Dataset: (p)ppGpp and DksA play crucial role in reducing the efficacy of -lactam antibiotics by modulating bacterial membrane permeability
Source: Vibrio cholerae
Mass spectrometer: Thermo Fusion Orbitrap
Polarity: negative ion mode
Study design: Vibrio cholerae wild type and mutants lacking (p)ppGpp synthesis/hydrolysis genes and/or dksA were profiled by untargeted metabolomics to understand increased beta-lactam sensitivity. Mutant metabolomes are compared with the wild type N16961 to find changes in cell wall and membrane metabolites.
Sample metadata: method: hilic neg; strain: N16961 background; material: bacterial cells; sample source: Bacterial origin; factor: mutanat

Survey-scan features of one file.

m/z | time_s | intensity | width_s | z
502.7244 | 1262 | 7.7e3 | 82 | -
400.7578 | 1264 | 1.1e4 | 92 | -
474.6904 | 1264 | 7.7e3 | 92 | -
324.7415 | 1266 | 1.6e4 | 106 | -
127.0011 | 1268 | 3.4e4 | 119 | -
302.7807 | 1268 | 1.7e4 | 101 | -
304.7729 | 1268 | 1.4e4 | 105 | -
474.2219 | 1268 | 5.5e3 | 39 | -
454.6350 | 1269 | 1.1e4 | 113 | -
630.5221 | 1269 | 5.1e3 | 18 | -
396.6767 | 1271 | 1.7e4 | 99 | -
460.6566 | 1271 | 6.7e3 | 89 | -
518.6152 | 1271 | 5.6e3 | 28 | -
436.7526 | 1273 | 8.8e3 | 94 | -
418.7240 | 1275 | 1.5e4 | 110 | -
496.6512 | 1275 | 8.6e3 | 98 | -
668.4780 | 1275 | 6.0e3 | 37 | -
93.0344 | 1275 | 5.8e3 | 112 | -
510.6018 | 1275 | 5.3e3 | 23 | -
500.7288 | 1275 | 5.1e3 | 30 | -
690.5250 | 1275 | 4.9e3 | 11 | -
492.6566 | 1276 | 7.9e3 | 106 | -
74.9617 | 1276 | 5.7e3 | 83 | -
450.6459 | 1276 | 5.6e3 | 34 | -
416.7027 | 1276 | 4.8e3 | 16 | -
250.8091 | 1278 | 9.2e3 | 92 | -
552.6131 | 1278 | 8.4e3 | 66 | -
376.7134 | 1278 | 8.2e3 | 69 | -
382.7000 | 1278 | 6.9e3 | 87 | -
550.6188 | 1278 | 5.7e3 | 92 | -
320.7469 | 1280 | 3.0e4 | 110 | -
127.0011 | 1282 | 4.0e4 | 14 | -
570.5839 | 1282 | 8.9e3 | 76 | -
450.6170 | 1282 | 8.1e3 | 67 | -
80.9166 | 1282 | 6.7e3 | 25 | -
378.7052 | 1282 | 6.1e3 | 110 | -
540.5220 | 1284 | 6.7e3 | 44 | -
326.1108 | 1284 | 5.0e3 | 87 | -
194.9058 | 1284 | 4.9e3 | 39 | -
132.0566 | 1284 | 4.9e3 | 16 | -
322.7441 | 1285 | 3.1e4 | 110 | -
494.6538 | 1285 | 1.4e4 | 71 | -
398.7314 | 1285 | 6.0e3 | 73 | -
169.8766 | 1287 | 6.8e3 | 11 | -
134.9444 | 1287 | 6.0e3 | 55 | -
458.6301 | 1287 | 5.4e3 | 55 | -
398.6741 | 1289 | 1.3e4 | 113 | -
496.6332 | 1289 | 8.3e3 | 18 | -
542.5448 | 1291 | 6.3e3 | 89 | -
394.7368 | 1292 | 6.0e3 | 131 | -
400.6715 | 1292 | 5.7e3 | 48 | -
154.9472 | 1292 | 5.3e3 | 74 | -
474.6040 | 1294 | 8.4e3 | 69 | -
280.8876 | 1294 | 8.1e3 | 92 | -
478.6798 | 1294 | 7.9e3 | 131 | -
532.5626 | 1294 | 5.4e3 | 66 | -
630.5223 | 1294 | 5.4e3 | 48 | -
459.0424 | 1296 | 5.4e3 | 90 | -
394.6795 | 1298 | 1.4e4 | 74 | -
296.9188 | 1298 | 7.2e3 | 69 | -
101.9807 | 1298 | 6.1e3 | 90 | -
466.5914 | 1298 | 5.7e3 | 20 | -
470.6667 | 1298 | 5.6e3 | 25 | -
474.2218 | 1298 | 5.3e3 | 44 | -
546.5967 | 1298 | 5.1e3 | 14 | -
572.5809 | 1299 | 6.3e3 | 16 | -
418.7813 | 1299 | 5.8e3 | 122 | -
594.4874 | 1299 | 5.2e3 | 16 | -
472.6639 | 1301 | 5.3e3 | 21 | -
684.4515 | 1301 | 4.8e3 | 44 | -
456.6325 | 1303 | 1.0e4 | 67 | -
568.5864 | 1303 | 8.7e3 | 92 | -
554.6103 | 1303 | 6.9e3 | 90 | -
207.1391 | 1303 | 5.3e3 | 94 | -
157.0519 | 1303 | 5.0e3 | 16 | -
528.5682 | 1305 | 7.7e3 | 73 | -
151.0611 | 1305 | 5.7e3 | 28 | -
472.6066 | 1308 | 1.6e4 | 108 | -
380.7026 | 1308 | 1.1e4 | 99 | -
606.4958 | 1308 | 6.7e3 | 73 | -
436.6694 | 1308 | 5.3e3 | 11 | -
256.8431 | 1310 | 9.2e3 | 78 | -
674.4395 | 1310 | 6.1e3 | 43 | -
666.4808 | 1312 | 6.6e3 | 62 | -
356.7416 | 1312 | 4.8e3 | 27 | -
534.5316 | 1314 | 5.6e3 | 21 | -
444.6250 | 1314 | 5.1e3 | 89 | -
526.5753 | 1315 | 5.8e3 | 20 | -
338.7754 | 1317 | 1.3e4 | 136 | -
828.2939 | 1317 | 4.8e3 | 14 | -
193.8156 | 1319 | 5.9e3 | 37 | -
468.2475 | 1319 | 5.3e3 | 53 | -
770.3342 | 1319 | 5.2e3 | 39 | -
354.8201 | 1321 | 7.9e3 | 85 | -
548.5366 | 1321 | 6.3e3 | 110 | -
144.9543 | 1321 | 5.0e3 | 74 | -
201.8021 | 1323 | 1.1e4 | 50 | -
132.9542 | 1324 | 5.0e3 | 14 | -
674.4090 | 1324 | 4.8e3 | 39 | -
128.9594 | 1326 | 4.8e4 | 37 | -
199.8050 | 1326 | 4.2e4 | 66 | -
80.9166 | 1326 | 4.9e3 | 41 | -
332.7732 | 1326 | 4.9e3 | 43 | -
698.3992 | 1328 | 5.7e3 | 64 | -
132.0565 | 1328 | 5.2e3 | 21 | -
750.3669 | 1330 | 5.2e3 | 34 | -
167.9832 | 1330 | 4.9e3 | 23 | -
143.9154 | 1331 | 5.1e3 | 32 | -
664.4556 | 1331 | 5.1e3 | 59 | -
284.8063 | 1331 | 5.0e3 | 48 | -
178.8429 | 1331 | 4.9e3 | 14 | -
828.2932 | 1333 | 6.2e3 | 14 | -
304.8562 | 1335 | 6.8e3 | 131 | -
990.1064 | 1335 | 5.3e3 | 41 | -
387.2754 | 1335 | 4.9e3 | 16 | -
157.0518 | 1335 | 4.9e3 | 20 | -
113.0242 | 1337 | 6.5e3 | 51 | -
326.1108 | 1337 | 4.9e3 | 20 | -
209.8535 | 1338 | 5.3e3 | 83 | -
486.6409 | 1338 | 5.1e3 | 35 | -
422.7186 | 1340 | 5.5e3 | 9 | -
121.0391 | 1342 | 4.9e3 | 50 | -
206.8790 | 1344 | 5.6e3 | 27 | -
250.8272 | 1344 | 5.6e3 | 66 | -
450.6172 | 1344 | 5.2e3 | 30 | -
370.8515 | 1346 | 5.2e3 | 71 | -
414.8505 | 1346 | 5.2e3 | 103 | -
544.5130 | 1347 | 5.1e3 | 16 | -
162.8390 | 1349 | 4.3e4 | 43 | -
85.9994 | 1351 | 4.9e3 | 20 | -
206.1632 | 1353 | 5.8e3 | 27 | -
748.3419 | 1356 | 5.2e3 | 30 | -
113.0242 | 1356 | 5.0e3 | 9 | -
119.0249 | 1356 | 4.9e3 | 16 | -
124.0014 | 1358 | 7.8e3 | 83 | -
358.8335 | 1360 | 5.4e3 | 20 | -
151.0611 | 1362 | 4.8e3 | 21 | -
576.5895 | 1363 | 5.8e3 | 28 | -
255.8223 | 1369 | 5.6e3 | 12 | -
